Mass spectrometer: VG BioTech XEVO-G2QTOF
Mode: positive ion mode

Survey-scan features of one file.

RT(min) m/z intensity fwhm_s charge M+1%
4.75 130.966 2.5e2 8 - -
4.75 634.256 1.3e2 4 - -
4.75 395.173 1.3e2 7 - -
4.76 502.277 2.2e2 9 - -
4.77 565.213 4.2e2 5 - -
4.77 509.174 2.5e2 6 - -
4.77 413.178 1.8e2 10 - -
4.79 554.136 3.0e2 5 - -
4.79 652.214 1.7e2 7 - -
4.79 355.104 1.2e2 8 - -
4.80 664.230 3.6e2 6 - -
4.80 211.129 1.9e2 7 - -
4.80 241.203 1.4e2 6 - -
4.80 128.950 1.3e2 38 - -
4.83 509.183 3.4e2 6 - -
4.83 762.263 2.6e2 5 - -
4.83 339.112 1.9e2 4 - -
4.83 235.171 1.7e2 8 - -
4.84 761.267 2.8e2 7 - -
4.84 527.188 1.9e2 5 - -
4.84 182.985 1.7e2 7 - -
4.84 110.016 1.6e2 7 - -
4.84 207.141 1.3e2 7 - -
4.85 207.160 3.7e2 5 - -
4.85 708.303 3.3e2 6 - -
4.85 177.056 1.7e2 8 - -
4.85 145.049 1.6e2 9 - -
4.88 630.207 3.7e2 6 - -
4.88 1104.407 3.6e2 7 1 66
4.89 543.159 2.8e2 5 - -
4.89 1104.434 1.7e2 12 - -
4.90 484.202 3.3e2 4 - -
4.90 463.124 1.5e2 9 - -
4.91 561.156 4.0e2 7 - -
4.91 499.193 1.9e2 5 - -
4.91 580.162 1.6e2 5 - -
4.92 137.097 2.6e2 5 - -
4.92 511.196 2.6e2 5 - -
4.92 321.241 1.9e2 10 - -
4.92 500.245 1.5e2 4 - -
4.94 163.039 3.6e2 10 - -
4.94 618.256 3.5e2 4 - -
4.94 440.189 2.9e2 4 - -
4.94 403.176 2.2e2 5 - -
4.94 539.334 1.9e2 6 - -
4.94 597.157 1.9e2 5 - -
4.94 89.506 1.3e2 8 - -
4.94 771.215 1.3e2 4 - -
4.95 157.123 3.4e2 3 - -
4.95 149.134 1.2e2 11 - -
4.95 147.076 1.2e2 8 - -
4.96 449.104 3.1e2 10 - -
4.96 291.271 1.2e2 5 - -
4.96 527.199 1.2e2 5 - -
4.97 325.107 1.1e2 5 - -
4.97 481.218 3.5e2 5 - -
4.97 648.192 2.4e2 4 - -
4.98 690.234 3.4e2 6 - -
4.98 345.297 2.1e2 1 - -
4.98 339.101 2.0e2 5 - -
4.98 612.260 1.7e2 2 - -
4.98 184.986 1.4e2 6 - -
4.99 678.248 3.4e2 3 - -
4.99 130.965 2.7e2 3 - -
4.99 574.294 1.9e2 5 - -
4.99 149.928 1.2e2 3 - -
4.99 225.150 2.2e2 3 - -
4.99 181.123 1.9e2 5 - -
4.99 632.211 1.1e2 3 - -
5.02 207.137 1.6e2 7 - -
5.02 369.114 2.8e2 2 - -
5.02 109.100 1.9e2 3 - -
5.02 171.992 1.8e2 3 - -
5.02 587.246 1.5e2 3 - -
5.02 139.112 1.4e2 4 - -
5.02 145.051 1.3e2 3 - -
5.02 449.114 3.0e2 7 - -
5.02 128.950 2.3e2 5 - -
5.02 90.507 2.0e2 2 - -
5.02 201.164 1.9e2 2 - -
5.02 805.294 1.5e2 2 - -
5.02 190.958 1.4e2 4 - -
5.03 112.018 2.9e2 10 - -
5.03 648.279 2.2e2 5 - -
5.03 110.017 1.9e2 2 - -
5.03 175.148 1.7e2 4 - -
5.03 630.280 1.6e2 1 - -
5.03 158.004 1.5e2 3 - -
5.03 215.106 1.2e2 1 - -
5.03 646.274 4.3e2 2 - -
5.03 110.020 3.6e2 5 - -
5.03 648.230 2.4e2 2 - -
5.03 637.350 2.1e2 2 - -
5.03 587.235 2.0e2 2 - -
5.03 653.142 1.6e2 1 - -
5.03 102.033 1.5e2 2 - -
5.03 653.168 1.4e2 1 - -
5.03 147.116 1.1e2 4 - -
5.03 648.208 3.9e2 3 - -
5.03 169.978 3.1e2 1 - -
5.03 284.622 2.8e2 1 - -
5.03 662.235 2.2e2 3 - -
5.03 186.956 1.7e2 7 - -
5.03 497.177 3.3e2 1 - -
5.03 171.146 1.9e2 1 - -
5.03 650.290 1.9e2 2 - -
5.03 834.277 1.9e2 2 - -
5.03 689.245 1.8e2 3 - -
5.03 473.288 1.5e2 1 - -
5.03 650.242 1.1e2 2 - -
5.04 662.258 2.6e2 2 - -
5.04 171.151 2.3e2 4 - -
5.04 569.128 2.0e2 3 - -
5.04 689.223 1.4e2 1 - -
5.04 130.050 1.2e2 1 - -
5.04 130.966 2.9e2 4 - -
5.04 416.346 2.4e2 5 - -
5.04 307.261 2.4e2 1 - -
5.04 453.259 2.4e2 4 - -
5.04 339.105 1.5e2 5 - -
5.04 449.109 3.2e2 11 - -
5.04 369.117 2.8e2 2 - -
5.04 453.270 2.7e2 1 - -
5.04 273.222 1.8e2 1 - -
5.04 539.334 1.6e2 4 - -
5.05 471.272 3.9e2 3 - -
5.05 648.200 2.5e2 4 - -
5.05 498.178 1.8e2 2 - -
5.05 325.274 1.6e2 6 - -
5.05 620.284 1.4e2 1 - -
5.05 647.287 1.1e2 2 - -
5.05 643.349 1.5e2 2 - -
5.05 435.249 4.0e2 4 - -
5.05 359.286 3.4e2 3 - -
5.05 255.213 2.3e2 2 - -
5.05 521.336 1.8e2 2 - -
5.05 133.102 1.8e2 3 - -
5.05 604.255 1.4e2 2 - -
5.06 453.275 1.8e2 2 - -
5.06 153.126 1.6e2 7 - -
5.07 207.068 4.3e2 3 - -
5.07 674.235 2.2e2 3 - -
5.07 209.152 2.0e2 6 - -
5.07 481.186 1.9e2 3 - -
5.07 763.137 1.7e2 4 - -
5.07 457.213 1.2e2 6 - -
5.07 706.221 1.2e2 5 - -
5.08 631.288 3.0e2 5 - -
5.08 467.235 2.6e2 7 - -
5.08 441.289 1.2e2 4 - -
5.10 725.376 4.1e2 4 - -
5.11 467.249 4.3e2 4 - -
5.11 1258.386 3.2e2 4 - -
5.11 763.116 1.2e2 7 - -
5.14 186.953 1.5e2 9 - -
5.15 355.105 1.7e2 9 - -
5.15 372.181 1.5e2 4 - -
5.15 321.240 1.3e2 7 - -
5.17 369.122 2.5e2 5 - -
5.17 207.138 1.8e2 5 - -
5.17 307.262 1.7e2 8 - -
5.17 155.107 1.4e2 10 - -
5.17 147.930 1.4e2 11 - -
5.18 649.169 1.6e2 4 - -
5.18 190.959 1.5e2 9 - -
5.18 643.191 1.2e2 5 - -
5.18 175.148 1.1e2 6 - -
5.19 112.019 2.0e2 5 - -
5.19 618.270 1.8e2 2 - -
5.19 663.112 1.6e2 6 - -
5.20 609.160 2.5e2 6 - -
5.20 589.154 2.4e2 4 1 60
5.21 642.178 1.5e2 5 - -
5.21 527.185 2.6e2 4 - -
5.21 143.106 1.1e2 4 - -
5.22 557.218 1.1e2 2 - -
5.22 515.219 1.1e2 5 - -
5.23 442.270 3.5e2 2 - -
5.23 723.371 2.6e2 4 - -
5.23 463.189 1.6e2 3 - -
5.23 463.214 1.3e2 2 - -
5.23 142.124 1.2e2 6 - -
5.24 339.252 1.6e2 2 - -
5.24 127.036 1.3e2 8 - -
5.24 511.188 2.7e2 8 - -
5.24 706.210 2.3e2 1 1 45
5.25 207.065 3.7e2 13 - -
5.25 625.165 3.6e2 3 - -
5.25 646.238 3.4e2 2 - -
5.26 155.105 1.8e2 7 - -
5.26 137.097 1.2e2 8 - -
5.27 449.116 2.6e2 10 - -
5.27 632.193 1.7e2 7 - -
5.27 207.136 1.5e2 11 - -
5.27 211.172 1.3e2 5 - -
5.27 181.088 1.3e2 6 - -
5.28 692.240 2.5e2 6 - -
5.28 369.117 2.5e2 10 - -
5.28 355.096 1.8e2 6 - -
5.32 747.143 3.0e2 6 - -
5.32 527.195 3.0e2 5 - -
5.32 704.108 1.3e2 6 - -
5.34 594.134 1.7e2 6 - -
5.34 321.241 1.6e2 7 - -
5.34 613.266 1.2e2 7 - -
5.35 749.136 1.5e2 6 - -
5.35 653.151 1.3e2 6 - -
5.35 175.149 1.2e2 9 - -
5.35 171.145 1.2e2 7 - -
5.37 453.262 4.3e2 5 - -
5.37 854.431 1.8e2 4 - -
5.37 209.154 1.6e2 12 - -
5.37 441.292 1.5e2 4 - -
5.37 745.135 1.2e2 8 - -
5.37 139.113 1.1e2 5 - -
5.38 725.368 2.2e2 2 - -
5.38 646.257 2.0e2 4 - -
5.38 453.276 1.8e2 4 - -
5.38 259.206 1.3e2 5 - -
5.39 554.259 1.7e2 4 - -
5.39 466.257 1.3e2 2 - -
5.39 169.085 2.5e2 4 - -
5.40 465.198 2.3e2 3 - -
5.40 225.151 1.8e2 3 - -
5.40 171.150 1.5e2 3 - -
5.41 691.226 3.7e2 2 - -
5.41 127.041 1.2e2 10 - -
5.41 565.229 2.2e2 2 - -
5.41 633.227 1.3e2 2 - -
5.41 89.506 1.2e2 6 - -
5.41 207.062 3.2e2 2 - -
5.41 672.221 2.6e2 1 - -
5.42 646.276 1.3e2 4 - -
5.42 125.096 1.2e2 8 - -
5.42 102.033 1.1e2 10 - -
5.42 609.153 2.1e2 4 - -
5.42 191.142 1.2e2 2 - -
5.42 325.108 1.2e2 3 - -
5.43 735.243 1.5e2 4 - -
5.43 509.173 1.2e2 2 - -
5.43 169.977 1.8e2 6 - -
5.43 155.106 2.7e2 4 - -
5.43 632.215 1.6e2 3 - -
5.43 209.151 1.2e2 5 - -
5.43 154.989 1.1e2 3 - -
5.44 186.952 1.6e2 4 - -
5.44 209.155 1.5e2 4 - -
5.46 112.019 4.2e2 6 - -
5.46 130.966 2.8e2 5 - -
5.46 128.950 2.3e2 6 - -
5.46 295.108 1.6e2 2 - -
5.46 111.518 1.6e2 3 - -
5.46 171.993 1.5e2 3 - -
5.47 487.202 4.0e2 2 - -
5.47 263.161 2.8e2 1 - -
5.47 137.131 2.2e2 4 - -
5.47 263.165 4.0e2 3 - -
5.47 494.298 2.3e2 3 - -
5.47 463.190 2.0e2 1 - -
5.47 515.237 1.3e2 1 - -
5.48 674.214 1.8e2 1 - -
5.48 449.098 1.7e2 5 - -
5.48 739.318 1.7e2 13 - -
5.48 566.207 1.6e2 2 - -
5.48 467.282 1.2e2 3 - -
5.48 691.221 3.2e2 1 - -
5.49 169.085 3.3e2 4 - -
5.49 640.184 3.0e2 4 - -
5.49 692.235 1.5e2 2 - -
5.49 593.174 4.3e2 4 - -
5.49 442.262 3.5e2 3 - -
5.49 674.239 2.8e2 2 - -
5.49 641.196 2.1e2 2 - -
5.49 128.947 1.7e2 2 - -
5.49 182.985 1.6e2 4 - -
5.49 627.278 1.3e2 2 - -
5.49 514.226 1.1e2 2 - -
5.49 145.048 1.7e2 3 - -
5.50 674.224 2.4e2 3 - -
5.50 153.127 1.8e2 4 - -
5.50 593.184 1.8e2 2 - -
5.50 470.294 1.8e2 2 - -
5.50 191.145 1.2e2 5 - -
5.50 309.208 1.1e2 5 - -
5.50 511.195 2.4e2 2 - -
5.50 591.159 2.2e2 3 - -
5.50 127.039 2.1e2 4 - -
5.51 155.109 1.7e2 6 - -
5.52 565.221 2.9e2 4 - -
5.52 483.198 1.8e2 3 - -
5.52 109.102 1.2e2 2 - -
5.52 171.143 1.4e2 8 - -
5.52 355.106 1.3e2 8 - -
5.52 628.181 1.1e2 8 - -
5.52 188.953 1.1e2 3 - -
5.53 209.154 2.8e2 4 - -
5.53 761.129 1.4e2 8 - -
5.53 369.127 1.2e2 4 - -
5.53 175.146 1.2e2 3 - -
5.54 1249.326 4.1e2 6 1 101
5.54 499.192 2.8e2 4 - -
5.54 1170.371 2.3e2 6 - -
5.54 1169.376 1.6e2 5 - -
5.55 568.216 3.1e2 5 - -
5.55 763.121 2.9e2 5 - -
5.55 163.040 2.3e2 6 - -
5.57 1169.342 4.3e2 3 - -
5.57 627.187 1.8e2 5 - -
5.57 565.210 1.6e2 4 - -
5.57 213.148 1.1e2 9 - -
5.58 259.208 2.4e2 6 - -
5.58 499.207 2.3e2 5 - -
5.58 123.117 1.5e2 5 - -
5.58 511.181 1.4e2 6 - -
5.58 142.124 1.1e2 12 - -
5.59 672.209 1.9e2 5 - -
5.59 133.101 1.7e2 6 - -
5.59 639.184 1.6e2 4 - -
5.63 169.084 3.3e2 5 - -
5.63 199.134 1.4e2 5 - -
5.63 141.982 1.3e2 4 - -
5.63 125.097 1.3e2 6 - -
5.63 677.211 1.1e2 2 - -
5.64 609.165 2.4e2 2 - -
5.64 169.976 1.8e2 10 - -
5.64 656.226 1.6e2 4 - -
5.64 181.122 1.3e2 5 - -
5.64 128.951 1.1e2 8 - -
5.64 691.253 2.8e2 2 - -
5.64 712.190 2.4e2 3 - -
5.64 163.037 1.8e2 4 - -
5.64 719.277 1.5e2 2 - -
5.65 183.135 1.6e2 4 - -
5.65 692.247 1.3e2 4 - -
5.65 545.209 1.3e2 2 - -
5.66 967.359 1.4e2 2 - -
5.66 184.988 1.3e2 2 - -
5.66 190.961 1.1e2 3 - -
5.66 130.968 2.4e2 4 - -
5.66 365.579 1.6e2 3 - -
5.66 154.990 1.4e2 6 - -
5.67 163.040 2.7e2 4 - -
5.67 1290.504 1.4e2 2 - -
5.67 588.272 1.3e2 4 - -
5.68 153.128 1.9e2 6 - -
5.69 207.069 2.5e2 11 - -
5.69 1290.163 1.4e2 2 - -
5.69 539.199 3.4e2 2 - -
5.69 499.194 3.2e2 3 - -
5.69 491.169 1.9e2 4 - -
5.69 449.120 1.7e2 3 - -
5.69 625.146 1.5e2 3 - -
5.69 627.170 1.1e2 2 - -
5.70 510.203 2.6e2 2 - -
5.70 540.193 1.8e2 1 - -
5.70 112.022 1.3e2 3 - -
5.70 369.120 1.4e2 1 - -
5.71 300.656 4.3e2 1 - -
5.71 618.313 4.2e2 3 1 43
5.71 557.202 3.5e2 3 - -
5.71 455.291 2.7e2 2 - -
5.71 355.098 1.3e2 2 - -
5.71 169.084 2.4e2 3 - -
5.72 112.017 3.9e2 7 - -
5.72 638.312 2.6e2 1 - -
5.72 704.257 2.4e2 3 - -
5.72 567.228 2.4e2 3 - -
5.72 528.184 2.3e2 2 - -
5.72 595.185 1.5e2 2 - -
5.72 199.989 1.5e2 5 - -
5.72 186.961 1.3e2 2 - -
5.72 495.219 2.0e2 2 - -
5.72 130.050 1.4e2 4 - -
5.72 209.149 1.3e2 4 - -
5.72 541.205 1.2e2 2 - -
5.73 110.020 3.5e2 2 - -
5.73 511.203 3.4e2 5 - -
5.73 529.214 2.7e2 2 - -
5.73 638.329 2.4e2 1 - -
5.73 674.278 2.2e2 1 - -
5.73 149.932 1.3e2 4 - -
5.73 529.194 1.5e2 2 - -
5.73 169.121 1.2e2 7 - -
5.74 503.206 2.8e2 4 - -
5.74 495.204 2.6e2 4 - -
5.74 456.281 1.2e2 3 - -
5.74 529.183 1.3e2 3 - -
5.74 527.203 3.9e2 3 - -
5.74 530.211 1.4e2 1 - -
5.75 503.217 2.5e2 4 - -
5.75 509.171 2.4e2 3 - -
5.75 169.979 2.2e2 4 - -
5.75 130.967 2.1e2 6 - -
5.75 676.252 1.9e2 3 - -
5.75 186.955 1.9e2 5 - -
5.75 188.958 1.5e2 14 - -
5.75 190.956 1.4e2 3 - -
5.77 163.037 2.5e2 5 - -
5.77 128.951 2.4e2 5 - -
5.77 153.128 2.0e2 3 - -
